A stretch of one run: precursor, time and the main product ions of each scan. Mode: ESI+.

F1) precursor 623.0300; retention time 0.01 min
- M 5-25%: 269.9320 289.9453 291.9341 309.9489 311.9490 329.9681 351.9550 353.9544 391.9863 393.9686 413.9754 455.9855 457.9769 476.9980 542.0190 559.0302
- S 25-60%: 415.9670 475.9955 477.9844 558.0168
- Vs 60-100%: 540.0044 623.0326

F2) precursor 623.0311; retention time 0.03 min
- M 5-25%: 204.9734 204.9991 226.9787 270.0057 289.9480 291.9377 333.9518 351.9665 353.9597 393.9681 413.9752 415.9699 455.9898 457.9874 475.9916 516.6897 541.0070 558.0147 559.0090
- S 25-60%: 477.9905 623.0337
- Vs 60-100%: 540.0063

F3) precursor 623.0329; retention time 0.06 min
- M 5-25%: 289.9394 290.0012 290.9185 331.9549 349.9546 351.9527 353.9498 373.9626 393.9677 413.9767 414.9827 415.9662 475.9934 478.9701 479.0049 541.0085 559.0141
- S 25-60%: 455.9852 477.9918 558.0177
- Vs 60-100%: 540.0063 623.0351

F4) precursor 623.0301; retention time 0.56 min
- M 5-25%: 188.0054 241.9867 267.9421 269.9362 289.9452 291.9331 334.9275 351.9566 391.9698 393.9684 413.9666 415.9709 455.9861 458.0024 474.1623 475.9974 477.9880 541.0129 583.0180
- S 25-60%: 558.0168
- Vs 60-100%: 540.0092 623.0303

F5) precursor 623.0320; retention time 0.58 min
- M 5-25%: 198.0379 231.9108 267.9390 292.0895 309.9540 353.9492 372.0322 393.9646 431.4677 438.3201 457.9817 520.0087 558.0136 559.0233 561.1948 602.0358 605.4818
- S 25-60%: 415.9734 475.9908 477.9889
- Vs 60-100%: 540.0034 623.0308

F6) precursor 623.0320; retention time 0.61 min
- M 5-25%: 269.0008 269.9383 289.9420 309.9467 333.9457 373.9572 394.9756 395.9782 413.9795 414.9558 416.9583 439.8571 455.9864 457.9772 541.0203 559.0150
- S 25-60%: 393.9694 475.9896 477.9851 558.0224
- Vs 60-100%: 540.0041 623.0319

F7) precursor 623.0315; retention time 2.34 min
- M 5-25%: 168.0027 169.0194 179.0916 226.9307 273.9560 290.0002 308.9721 311.9576 331.9524 349.9678 353.9531 393.9677 413.9781 455.9853 475.9881 478.9727 479.1352 541.0117
- S 25-60%: 477.9890 558.0146
- Vs 60-100%: 540.0039 623.0303

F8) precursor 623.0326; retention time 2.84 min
- M 5-25%: 200.9917 287.9426 289.9434 290.9198 302.1069 324.0953 394.2413 421.8476 487.3377 528.2857 558.0187 558.0912 618.4097 619.8936 620.9283
- S 25-60%: 291.9333 331.9525 393.9705 475.9941 477.9828
- Vs 60-100%: 540.0078 623.0292

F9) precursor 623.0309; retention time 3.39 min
- M 5-25%: 93.1178 97.0407 157.0664 186.9655 188.9740 248.9744 291.9378 352.9305 370.2149 393.9684 415.9697 447.1326 455.9830 457.9841 603.2384 615.2495 617.0012
- S 25-60%: 475.9890 477.9873 558.0088
- Vs 60-100%: 540.0031 623.0323

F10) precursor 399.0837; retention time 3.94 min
- M 5-25%: 110.0759 124.0407 130.0654 132.0429 152.0499 168.0647 168.9524 207.0936 208.8768 213.0836 215.0847 218.0609 236.1317 248.0306 248.9942 266.0098 295.0431 313.0495 320.2562 324.1562
- S 25-60%: 312.0547
- Vs 60-100%: 294.0409

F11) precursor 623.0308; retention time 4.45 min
- M 5-25%: 120.0812 167.0202 168.0107 243.9419 269.9963 270.9935 291.9369 310.1595 393.9787 402.1710 413.9816 455.9818 475.9915 478.0749 494.9505 508.1320 540.3014 558.0203
- S 25-60%: 415.9762 477.9904
- Vs 60-100%: 540.0002 623.0370

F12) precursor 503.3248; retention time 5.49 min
- W 0-5%: 162.0531 312.2105 330.0665 354.1640 372.1334 373.0889 384.0847
- M 5-25%: 77.9491 136.0574 152.0621 159.0683 174.0834 184.0766 242.1572 244.2201 245.1734 309.1762 342.0735 361.1753
- S 25-60%: 261.1669
- Vs 60-100%: 244.1701 260.1643

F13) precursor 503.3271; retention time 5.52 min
- W 0-5%: 126.0099 152.9631 161.0829 175.1105 196.0845 200.0712 206.1706 212.9298 214.8835 215.1196 242.1556 243.1593 336.0925 422.1660 436.9936 443.2448
- M 5-25%: 245.1719 246.1724 261.1655 262.1733
- Vs 60-100%: 244.1687 260.1648

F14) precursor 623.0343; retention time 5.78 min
- M 5-25%: 125.9976 197.8367 225.9947 248.9755 257.0221 264.2690 309.0018 351.9544 393.9732 413.9765 415.9725 455.9951 475.9973 478.9786 545.9949 620.3983 621.4122
- S 25-60%: 477.9916 540.0043 558.0132
- Vs 60-100%: 282.2786 623.0339

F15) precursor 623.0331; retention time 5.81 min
- M 5-25%: 116.9154 223.8869 232.9353 259.2130 264.2701 266.2866 289.9588 290.9154 333.1691 427.3282 455.9866 457.9831 462.3361
- S 25-60%: 282.2814 287.9608 413.9772 475.9961 477.9889 541.0001 558.0189
- Vs 60-100%: 540.0005 623.0332

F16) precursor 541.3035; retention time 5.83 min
- M 5-25%: 72.9291 101.0587 117.0659 141.0780 155.0650 184.0759 185.0841 239.0119 254.9263 260.1632 265.0219 268.1344 268.1749 270.1862 281.1373 282.2096 283.1477 406.8326 444.2123 453.1917 495.1406
- Vs 60-100%: 282.1475

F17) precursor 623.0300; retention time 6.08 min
- M 5-25%: 137.0928 182.9000 186.0562 209.1373 267.9365 281.1494 329.9586 346.8811 393.9674 413.9805 438.2070 439.1907 475.9922 477.9969 519.9910 616.7008
- S 25-60%: 415.9746 437.1901 455.9868 558.0126
- Vs 60-100%: 540.0061 623.0308

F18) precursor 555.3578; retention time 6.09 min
- M 5-25%: 64.9618 81.0722 121.0656 147.0788 166.0659 184.0768 187.0771 207.1366 241.0445 268.1675 270.2240 271.1871 380.8507 388.2258 438.1927 444.1411 481.3314 494.1547
- S 25-60%: 287.1813 437.1936
- Vs 60-100%: 270.1857 286.1794

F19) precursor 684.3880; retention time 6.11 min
- W 0-5%: 184.0307 186.0968 268.2244 269.1731 272.1899 273.1996 274.1746 342.9528 438.1908 461.7264 581.0226 626.3192
- M 5-25%: 268.1689 271.1872 437.1914
- Vs 60-100%: 270.1849

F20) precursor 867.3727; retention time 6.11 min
- W 0-5%: 120.0876 151.0881 313.3792 329.0020 363.1614 368.0684 369.1867 450.2445 453.0757 453.2611 456.3431 489.1780 558.1756 708.0488 855.1051 865.3371
- M 5-25%: 437.1933 438.1889 453.2243 454.1691 455.1665
- Vs 60-100%: 453.1669

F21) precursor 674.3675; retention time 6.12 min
- W 0-5%: 115.0763 117.0917 153.9752 202.1007 204.7715 232.1016 258.1801 260.1129 260.2204 260.2636 264.1132 329.9763 349.1466 360.9789 437.5281 438.1946 640.2055
- M 5-25%: 258.1482 259.1532 261.1672 437.1924
- Vs 60-100%: 260.1635

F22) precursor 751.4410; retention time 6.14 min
- M 5-25%: 131.0034 135.0822 173.1511 200.0994 216.9224 285.1599 357.1897 376.2482 401.1550 409.0849 425.0260 425.3335 437.2566 438.3454 439.2011 493.2977 511.3362 570.3442 614.9495 713.3168
- S 25-60%: 438.1965
- Vs 60-100%: 437.1931

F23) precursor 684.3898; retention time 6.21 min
- W 0-5%: 108.9919 124.1137 126.0032 143.0349 158.1995 163.0668 173.0960 213.8793 221.1320 253.0410 270.1278 271.1077 300.0898 333.7785 386.2421 501.2541 536.1777 622.0099
- M 5-25%: 271.1868 272.1997 437.1940
- Vs 60-100%: 270.1849

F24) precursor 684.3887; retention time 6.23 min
- W 0-5%: 153.0885 205.1016 280.9891 294.1757 297.0158 345.6528 359.2286 396.7475 410.9564 457.0823 551.0411 609.0283 622.0226
- M 5-25%: 271.1878 273.1971 285.0825 286.1374 594.0319 630.2904 648.3441
- S 25-60%: 272.2014
- Vs 60-100%: 270.1848

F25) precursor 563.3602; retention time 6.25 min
- M 5-25%: 124.0849 161.1232 162.0531 163.1075 200.0346 233.0383 265.2710 268.1310 273.2018 289.1996 291.9604 294.2512 295.1834 311.1810 312.1928 313.1913 484.3213 498.1925 518.1368
- S 25-60%: 293.1687
- Vs 60-100%: 292.1659 294.1819

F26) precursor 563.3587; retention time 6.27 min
- M 5-25%: 202.0948 248.8182 271.1792 288.1961 289.1969 290.1999 290.2270 291.2003 293.1700 294.8816 295.0864 295.1877 296.1699 300.9890 312.1971 367.2332 401.0149 475.7253
- S 25-60%: 272.1993 273.2035
- Vs 60-100%: 292.1688 294.1828

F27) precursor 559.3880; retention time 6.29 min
- W 0-5%: 148.0973 159.0670 168.0851 172.9913 180.0958 199.0965 272.2413 275.2076 285.2106 312.9976 318.0220 454.7643 525.2055
- M 5-25%: 261.0432 271.1899 289.2006 292.1669 294.1842
- S 25-60%: 270.1853 273.2045
- Vs 60-100%: 272.2019 288.1960

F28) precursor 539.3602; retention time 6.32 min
- W 0-5%: 76.8804 127.0451 149.0158 185.0910 219.9452 232.9987 253.2844 264.2745 270.0775 281.0942 285.0085 286.1371 292.1708 305.1730 320.2024 347.0287 348.1850 462.2772
- M 5-25%: 271.1871 273.2043
- S 25-60%: 272.2007
- Vs 60-100%: 270.1841

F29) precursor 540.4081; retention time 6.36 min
- W 0-5%: 111.9062 136.0565 152.0474 164.9277 177.1602 211.0889 213.0806 268.7074 269.3073 270.8198 283.2060 330.2182 367.0851 413.9315 419.1896
- M 5-25%: 130.0676 264.2693 273.2030 291.2135
- S 25-60%: 271.1889 272.1990
- Vs 60-100%: 270.1835

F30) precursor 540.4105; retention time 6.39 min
- M 5-25%: 115.0741 133.0681 149.0522 167.0174 175.1498 210.1426 221.0610 221.0906 223.0249 231.1636 265.1219 270.1462 273.7258 285.0522 315.0126 330.1856 413.2967 434.7729
- S 25-60%: 271.1866 273.2044
- Vs 60-100%: 270.1848 272.2003

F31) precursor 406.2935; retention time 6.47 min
- M 5-25%: 84.0833 151.1126 162.1341 162.9959 184.9867 193.1429 194.0606 195.0977 248.9032 287.0865 291.2137 325.2092 333.3395 335.1541 353.1705 355.2274 358.1144 368.1295 388.1825 403.2119 404.1664
- Vs 60-100%: 192.1382

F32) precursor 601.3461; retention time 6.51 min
- W 0-5%: 134.0790 153.1007 158.0620 252.7281 282.2781 283.2779 286.2177 301.1736 306.1845 320.2298 323.2144 323.2776 325.1653 326.1669 329.1318 342.3014 354.2837 372.2370 451.2699
- M 5-25%: 322.2721 324.1636
- Vs 60-100%: 323.1594

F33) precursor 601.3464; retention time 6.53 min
- W 0-5%: 84.9220 242.0792 249.7977 297.0637 299.2089 314.8433 423.2202 462.1534
- M 5-25%: 129.0516 171.1062 252.2661 283.2935 284.2808 285.1917 318.1960 320.1944 322.2740 336.0194 341.1696
- S 25-60%: 282.2797 324.1613
- Vs 60-100%: 323.1590

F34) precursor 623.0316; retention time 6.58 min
- M 5-25%: 125.9944 147.9961 282.2787 283.2876 291.9388 312.0070 321.1711 374.0727 385.2663 415.9712 446.9900 475.9907 541.0060 602.0074
- S 25-60%: 271.2159 298.2187 322.2688 393.9694 477.9865 558.0163
- Vs 60-100%: 540.0049 623.0339

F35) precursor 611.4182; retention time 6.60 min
- M 5-25%: 135.0846 152.1039 205.9967 208.0961 228.0854 255.0723 282.2786 286.1821 297.1976 299.2218 299.2883 315.2153 317.2052 323.3015 336.1328 426.3918 475.0544 506.3589 594.3569
- S 25-60%: 296.1937
- Vs 60-100%: 298.2161 314.2094

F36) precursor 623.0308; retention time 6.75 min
- M 5-25%: 277.0244 282.2933 287.9547 289.9338 291.1952 291.9466 301.2892 331.9506 351.9593 374.3530 380.0979 415.9742 417.0229 428.7177 477.9896 541.0188 558.0178 619.3882 621.4146
- S 25-60%: 413.9708 623.0270
- Vs 60-100%: 540.0035

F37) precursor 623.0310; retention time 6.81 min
- M 5-25%: 145.0151 247.9320 281.0959 288.9248 331.9539 353.9586 386.8169 411.9819 413.9841 415.9716 445.3651 455.9733 457.9799 475.9897 478.9901 542.0168 562.0995 620.3835
- S 25-60%: 477.9903 558.0149
- Vs 60-100%: 540.0049 623.0339

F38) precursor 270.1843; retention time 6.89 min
- M 5-25%: 91.0539 106.0814 127.0543 130.0681 152.0868 161.2066 162.0558 169.0869 174.0888 185.0843 186.0899 187.0588 200.0685 210.0910 214.0889
- S 25-60%: 146.0580 168.0801 172.0737 186.0569 270.1819
- Vs 60-100%: 159.0679 184.0758

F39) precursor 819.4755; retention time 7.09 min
- W 0-5%: 157.0292 254.8279 295.3329 299.1593 321.1418 327.0150 342.0113 365.9628 393.2751 400.2527 413.0952 421.3089 479.2838 517.2825 625.0617 633.5740 743.3361 817.6867
- M 5-25%: 185.0787
- S 25-60%: 184.0737 422.2347
- Vs 60-100%: 421.2335

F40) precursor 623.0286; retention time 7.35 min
- M 5-25%: 83.0493 111.0476 159.1159 248.0947 248.9753 274.9277 309.9422 326.2448 346.1038 353.0128 394.9598 398.9719 476.0002 620.3268 621.2353
- S 25-60%: 331.9492 455.9844 477.9885 540.9977 558.0139
- Vs 60-100%: 540.0080 623.0299

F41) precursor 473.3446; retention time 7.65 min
- M 5-25%: 97.0642 135.0983 135.1214 153.0516 153.0885 170.1145 171.1141 176.9963 187.0335 191.1583 211.0600 213.0768 217.1243 223.1437 236.1621 282.1499 286.1887 306.2611 324.9403 362.1620 415.2714
- Vs 60-100%: 473.3470

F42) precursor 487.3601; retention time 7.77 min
- M 5-25%: 121.1050 149.0282 149.1302 188.0328 230.1134 230.1587 231.1973 238.0787 239.1319 246.1170 261.2173 281.1362 299.3160 309.2117 312.1724 318.0122 352.1138 375.1812 463.4971 469.6889 485.3392
- Vs 60-100%: 487.3589

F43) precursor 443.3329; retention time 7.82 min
- M 5-25%: 109.1144 110.1029 146.0341 157.0216 165.0914 182.1291 185.0758 212.1385 221.0670 226.1452 270.1799 279.1578 283.2621 284.3009 324.1022 340.3240 341.3195 363.2446 440.4075 441.0835
- S 25-60%: 282.1823
- Vs 60-100%: 443.3340

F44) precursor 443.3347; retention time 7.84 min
- M 5-25%: 112.0498 130.0926 137.1276 147.0424 160.0728 173.1275 181.1215 208.1318 225.1258 227.1765 236.2111 237.1152 256.0000 260.1668 279.1562 281.1859 284.2643 340.3213 341.3276
- S 25-60%: 270.1802 283.2643
- Vs 60-100%: 443.3364

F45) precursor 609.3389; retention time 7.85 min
- M 5-25%: 108.0126 161.1333 185.0110 235.1125 255.0690 268.2190 272.1202 278.1641 306.2056 321.2509 322.2702 323.2227 345.2354 379.1804 435.2128 462.9148 469.3179 488.1455 499.2892 593.4218 607.3250
- Vs 60-100%: 609.3369

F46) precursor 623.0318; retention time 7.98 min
- M 5-25%: 120.0289 180.0669 184.0773 290.2108 321.2397 341.2840 349.6822 388.3161 407.2619 457.9788 476.1515 525.2386
- S 25-60%: 115.0892 325.2776 331.9538 455.9846 475.9950 477.9910 558.0186 619.4390
- Vs 60-100%: 540.0117 623.0308

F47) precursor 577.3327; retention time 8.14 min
- M 5-25%: 97.0643 97.1035 115.0722 130.1584 135.0892 201.1835 233.1101 252.1094 265.1288 298.0997 317.2079 324.2960 389.2519 390.2141 464.2205 505.3263 516.3363 517.4001 577.3387
- S 25-60%: 380.1711
- Vs 60-100%: 379.1716 407.1981

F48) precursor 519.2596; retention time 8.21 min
- M 5-25%: 136.0590 141.0568 148.1171 184.0848 202.0999 215.0148 224.1189 248.1638 249.1072 251.0436 286.1746 307.1073 322.1516 324.1133 359.1799 363.1718 368.3395 459.2697 459.3387 462.3420 517.3322
- Vs 60-100%: 519.2602

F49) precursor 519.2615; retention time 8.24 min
- M 5-25%: 110.1010 185.0815 201.1075 251.0564 251.1382 257.0732 306.3172 307.1102 308.1137 358.1410 361.9885 363.1727 364.1756 365.1745 377.3481 395.2922 420.2376 440.2371 473.0248 516.3743 517.3284
- Vs 60-100%: 519.2615

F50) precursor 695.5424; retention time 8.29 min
- M 5-25%: 101.0167 179.1237 179.1796 224.0802 261.0307 282.2979 303.2422 314.2090 353.2669 354.2700 362.3071 363.0555 363.3054 365.3053 367.2339 605.3597 610.4030 633.3696 652.5929 692.4527
- S 25-60%: 366.2701
- Vs 60-100%: 365.2647

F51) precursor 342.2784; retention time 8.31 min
- M 5-25%: 86.0967 93.0680 93.0814 97.0662 107.0829 108.0891 145.0988 164.0279 174.0520 175.0579 187.1478 200.0713 200.1050 202.0904 279.9673 296.2901 323.3121 340.3956
- S 25-60%: 159.0702 160.0710 172.0751
- Vs 60-100%: 342.2771

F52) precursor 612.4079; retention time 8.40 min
- M 5-25%: 45.9161 117.0906 117.1068 157.1039 175.1337 177.1260 249.9078 282.2769 284.2710 286.1812 332.1574 353.2707 354.2652 389.2464 429.2785 447.2990 505.3519 545.3539 563.3746 577.5096 610.4485
- Vs 60-100%: 612.4006

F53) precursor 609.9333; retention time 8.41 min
- S 25-60%: 97.0643 117.0921 175.1318 215.1428 215.1615 233.1762 244.1673 278.2138 286.1509 291.2159 331.2112 354.2776 360.2392 389.2384 390.2476 445.2781 447.2951 506.3344 577.5200 606.3545 607.3438
- Vs 60-100%: 353.2657

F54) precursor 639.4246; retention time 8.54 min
- M 5-25%: 180.0985 190.0823 220.1775 223.0663 248.1477 248.9249 250.1652 252.2643 260.1635 330.1674 350.2913 368.2816 421.2652 524.2993 576.3979 583.3626 584.3751 597.3256 636.3982 637.4125
- S 25-60%: 639.4249
- Vs 60-100%: 219.1731

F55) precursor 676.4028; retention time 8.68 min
- M 5-25%: 109.1040 249.1252 260.1611 262.1751 282.9719 288.1685 289.2122 336.1840 350.3047 351.2111 353.2705 356.2771 366.1994 380.2842 413.2605 536.4901 556.4229 560.3145 581.2399
- S 25-60%: 306.1671 616.3791
- Vs 60-100%: 676.4059

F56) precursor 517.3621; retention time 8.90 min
- M 5-25%: 81.0114 138.0557 144.0543 157.0466 163.1203 178.1354 185.1165 191.0979 213.0756 214.1295 219.1737 236.1671 237.1163 247.1033 270.0550 275.1752 333.2234 407.2273 515.3514
- S 25-60%: 276.1619 515.3928
- Vs 60-100%: 517.3612

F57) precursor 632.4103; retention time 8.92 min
- M 5-25%: 179.1078 262.1490 270.1862 277.1605 302.1563 310.1490 336.1434 341.1700 348.1383 402.2630 408.1706 439.0949 517.2982 520.2875 573.3890 576.3855 629.4087 630.3752 630.4100
- S 25-60%: 460.2692 572.3934
- Vs 60-100%: 632.4151

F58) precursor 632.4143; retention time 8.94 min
- W 0-5%: 534.3387
- M 5-25%: 129.0766 193.1286 251.0916 264.2651 269.1008 270.1798 302.1608 308.1497 461.2708 506.3439 520.2894 521.2877 572.3909 573.3939 574.4043 575.3551 629.4000 630.3961 630.5899
- S 25-60%: 460.2698
- Vs 60-100%: 632.4122

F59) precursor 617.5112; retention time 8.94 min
- M 5-25%: 86.0948 109.1020 119.0855 191.0732 212.0577 267.9391 270.0964 277.1220 288.1231 288.1958 293.1754 301.2172 302.2220 331.9474 339.2853 351.9506 371.2293 393.9701 442.2755 540.0076 558.0215
- Vs 60-100%: 617.5106

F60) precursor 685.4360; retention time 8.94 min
- M 5-25%: 87.0473 133.0637 133.0797 167.1203 260.1600 261.1759 265.1093 288.1587 310.2995 313.2725 333.2344 337.1819 362.1698 379.2237 570.3615 607.4358 608.3989 629.4244 665.4605 682.5186 683.4487
- Vs 60-100%: 685.4352

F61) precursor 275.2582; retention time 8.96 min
- M 5-25%: 91.0539 112.0472 112.1082 117.0680 120.0745 129.0530 132.0406 132.1777 146.0596 148.0759 150.1272 160.0710 174.0546 176.0706 187.0566 189.0784 198.0491 200.0684 212.0692
- S 25-60%: 147.0691 188.0692
- Vs 60-100%: 175.0620

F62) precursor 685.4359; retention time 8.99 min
- M 5-25%: 117.0917 127.1259 177.1101 184.0743 187.1478 226.1112 254.1555 260.1664 265.2840 283.2643 295.1586 318.1622 337.1770 339.2852 351.2621 402.2943 497.2924 525.5707 547.4718 607.4283 617.5096
- Vs 60-100%: 685.4340

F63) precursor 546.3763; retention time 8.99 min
- M 5-25%: 105.0703 130.0336 135.0397 139.0149 145.1012 151.0833 169.0842 187.8745 214.1150 225.0750 229.1794 258.1450 276.1587 280.1834 304.1510 332.2228 334.0185 431.2462 435.2510 544.3649
- S 25-60%: 434.2495
- Vs 60-100%: 546.3734

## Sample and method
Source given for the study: Homo sapiens
Mass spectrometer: maXis
Preparation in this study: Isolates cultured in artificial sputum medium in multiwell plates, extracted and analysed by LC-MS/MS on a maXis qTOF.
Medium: artificial sputum medium
Material: culture
Title: CF Strains ASM Media
